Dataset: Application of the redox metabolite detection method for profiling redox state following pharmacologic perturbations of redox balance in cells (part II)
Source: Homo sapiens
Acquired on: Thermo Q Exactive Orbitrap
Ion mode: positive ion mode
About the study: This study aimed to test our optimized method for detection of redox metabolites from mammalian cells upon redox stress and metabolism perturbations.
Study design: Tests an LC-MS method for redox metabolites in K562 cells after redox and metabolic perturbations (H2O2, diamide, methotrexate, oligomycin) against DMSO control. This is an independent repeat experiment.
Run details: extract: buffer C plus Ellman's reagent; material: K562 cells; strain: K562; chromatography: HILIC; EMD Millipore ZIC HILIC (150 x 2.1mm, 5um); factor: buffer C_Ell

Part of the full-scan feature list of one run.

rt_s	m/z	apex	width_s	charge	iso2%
102	87.062	3.1e5	15	-	-
102	81.729	2.7e5	11	-	-
102	75.389	2.4e5	8	-	-
102	75.388	2.1e5	8	-	-
104	761.513	8.9e5	9	-	-
104	690.505	8.8e5	21	-	-
104	78.174	8.2e5	23	-	-
104	692.520	7.4e5	19	-	-
104	125.000	6.5e5	21	-	-
104	650.438	6.2e5	11	-	-
104	82.954	5.5e5	15	-	-
104	728.556	5.2e5	32	-	-
104	760.694	5.2e5	9	-	-
104	79.841	3.6e5	15	-	-
104	78.284	3.3e5	15	-	-
104	90.514	3.2e5	17	-	-
104	90.513	3.0e5	17	-	-
104	77.949	2.7e5	8	-	-
107	664.526	8.6e5	21	-	-
107	409.178	6.2e5	8	-	-
107	78.173	6.1e5	26	-	-
109	502.040	7.2e5	13	-	-
109	456.052	6.3e5	11	-	-
109	342.299	4.7e5	15	-	-
109	568.338	4.4e5	13	-	-
109	287.148	3.9e5	8	-	-
109	360.180	3.8e5	11	-	-
111	550.386	8.3e5	13	-	-
111	459.993	8.2e5	8	-	-
111	316.320	6.6e5	21	-	-
111	356.351	6.2e5	13	-	-
111	570.354	5.9e5	11	-	-
111	544.338	5.7e5	13	-	-
111	466.328	5.2e5	21	-	-
111	722.594	5.0e5	21	-	-
111	549.977	4.9e5	11	-	-
111	345.274	4.5e5	8	-	-
111	524.297	4.4e5	8	-	-
111	464.313	4.1e5	13	-	-
111	249.184	4.1e5	17	-	-
111	382.294	4.0e5	8	-	-
111	356.242	3.0e5	8	-	-
111	693.526	2.6e5	11	-	-
113	812.669	8.6e5	36	-	-
113	480.344	8.3e5	19	-	-
113	454.292	6.9e5	15	-	-
113	209.153	6.6e5	11	-	-
113	508.375	6.2e5	17	-	-
113	510.355	5.2e5	11	-	-
113	237.184	4.3e5	11	-	-
113	800.649	3.6e5	23	-	-
113	199.180	3.6e5	9	-	-
113	170.096	3.6e5	11	-	-
113	356.279	2.6e5	8	-	-
113	358.367	2.4e5	8	-	-
113	239.127	1.9e5	8	-	-
115	228.195	9.2e5	21	-	-
115	814.684	8.2e5	54	-	-
115	480.307	7.8e5	17	-	-
115	643.223	6.4e5	13	-	-
115	163.075	6.0e5	11	-	-
115	330.336	5.0e5	8	-	-
115	191.164	4.7e5	8	-	-
115	185.165	2.8e5	9	-	-
115	116.107	2.2e5	13	-	-
115	308.206	1.2e5	6	-	-
117	217.107	9.4e5	9	-	-
117	264.180	9.0e5	9	-	-
117	564.357	5.0e5	11	-	-
117	508.339	3.2e5	13	-	-
119	669.203	9.3e5	13	-	-
119	91.052	8.8e5	11	-	-
119	220.133	4.9e5	11	-	-
119	95.040	4.6e5	13	-	-
119	393.158	4.4e5	11	-	-
119	161.039	4.0e5	8	-	-
119	251.185	4.0e5	8	-	-
119	83.775	3.9e5	8	-	-
119	300.289	3.8e5	28	-	-
119	144.138	2.6e5	60	-	-
121	532.084	9.1e5	11	-	-
121	468.308	7.1e5	19	-	-
121	438.168	6.1e5	8	-	-
121	520.336	5.6e5	19	-	-
121	422.173	5.6e5	8	-	-
121	494.141	4.8e5	13	-	-
121	686.229	4.4e5	11	-	-
121	706.585	3.4e5	24	-	-
121	82.955	3.3e5	17	-	-
121	163.133	2.9e5	11	-	-
121	674.510	2.7e5	13	-	-
123	476.305	7.0e5	11	-	-
123	274.273	6.4e5	17	-	-
123	146.117	4.4e5	9	-	-
123	330.336	3.6e5	11	-	-
123	308.169	1.7e5	9	-	-
126	432.309	7.1e5	13	-	-
126	226.180	6.0e5	13	-	-
126	244.190	5.8e5	9	-	-
126	702.536	4.9e5	43	-	-
126	495.378	4.5e5	13	-	-
126	450.320	4.2e5	13	1	-
126	749.616	2.7e5	19	-	-
126	577.517	2.3e5	15	-	-
126	692.520	2.2e5	19	-	-
126	725.556	2.0e5	58	-	-
126	860.613	1.9e5	15	-	-
126	86.951	1.4e5	15	-	-
128	193.143	4.0e5	9	-	-
128	464.372	3.5e5	63	-	-
128	752.554	2.9e5	21	-	-
128	122.096	2.7e5	52	-	-
128	818.603	2.4e5	22	-	-
128	141.138	2.0e5	9	-	-
128	722.509	2.0e5	19	-	-
128	868.674	1.8e5	19	-	-
128	737.579	1.5e5	22	-	-
130	164.074	4.5e5	9	-	-
130	138.102	4.1e5	67	-	-
130	372.258	4.0e5	9	-	-
130	516.008	3.8e5	9	-	-
130	821.621	1.5e5	11	-	-
130	158.096	1.3e5	15	-	-
130	198.127	1.1e5	9	-	-
132	219.112	5.3e5	11	-	-
132	237.195	4.6e5	71	-	-
132	116.107	2.5e5	99	-	-
132	351.100	2.4e5	13	-	-
132	83.067	9.4e4	15	-	-
134	222.031	8.4e5	6	-	-
134	284.206	7.1e5	6	-	-
134	202.086	5.3e5	11	-	-
134	74.097	2.9e5	15	-	-
134	374.170	2.4e5	9	-	-
134	123.091	2.4e5	11	-	-
134	279.158	2.2e5	112	-	-
134	759.633	1.9e5	32	-	-
134	240.142	1.6e5	11	-	-
134	619.161	1.4e5	65	-	-
134	532.383	1.2e5	9	-	-
134	776.641	1.0e5	9	-	-
134	87.175	7.9e4	11	-	-
136	196.096	7.3e5	9	-	-
136	601.267	6.0e5	9	-	-
136	454.109	5.7e5	11	-	-
136	194.084	2.4e5	24	-	-
136	308.206	7.7e4	11	-	-
139	274.201	1.3e5	15	-	-
139	369.350	1.2e5	9	-	-
139	476.393	1.1e5	26	-	-
139	87.735	1.1e5	22	-	-
141	212.149	4.6e5	13	-	-
141	761.643	2.0e5	19	-	-
141	760.674	1.7e5	19	-	-
141	89.060	1.4e5	9	-	-
141	183.149	1.4e5	47	-	-
141	432.106	1.3e5	13	-	-
141	133.086	1.3e5	11	-	-
141	136.021	1.2e5	24	-	-
143	308.069	2.0e5	20	-	-
143	177.112	1.9e5	15	-	-
143	296.134	1.9e5	15	-	-
143	610.182	1.5e5	50	-	-
143	796.578	1.3e5	17	-	-
143	824.554	1.2e5	22	-	-
143	183.078	7.9e4	9	-	-
145	227.175	2.7e5	22	-	-
145	764.595	2.0e5	24	-	-
145	144.047	1.8e5	11	-	-
145	799.541	1.5e5	30	-	-
145	239.065	1.5e5	11	-	-
145	115.123	1.4e5	110	-	-
145	529.356	9.4e4	28	-	-
145	741.525	9.3e4	15	-	-
147	356.279	2.3e5	146	-	-
147	536.165	2.2e5	112	-	-
147	267.144	2.2e5	17	-	-
147	204.123	1.7e5	19	-	-
147	199.169	1.2e5	32	-	-
147	178.086	1.2e5	13	-	-
147	462.145	1.1e5	13	-	-
147	459.414	8.8e4	26	-	-
147	205.086	7.0e4	9	-	-
149	127.039	6.7e5	11	-	-
149	360.361	2.5e5	73	-	-
149	158.117	1.9e5	30	-	-
149	333.334	1.7e5	52	-	-
149	125.107	1.5e5	17	-	-
149	167.081	1.4e5	13	-	-
149	169.133	1.0e5	17	-	-
149	214.107	9.8e4	13	-	-
149	821.621	9.4e4	9	-	-
149	179.106	7.8e4	17	-	-
151	185.165	3.4e5	84	-	-
151	197.080	3.3e5	11	-	-
151	181.026	1.8e5	9	-	-
151	211.180	1.5e5	47	-	-
151	147.091	1.1e5	26	-	-
151	208.096	9.5e4	19	-	-
154	123.091	2.0e5	35	-	-
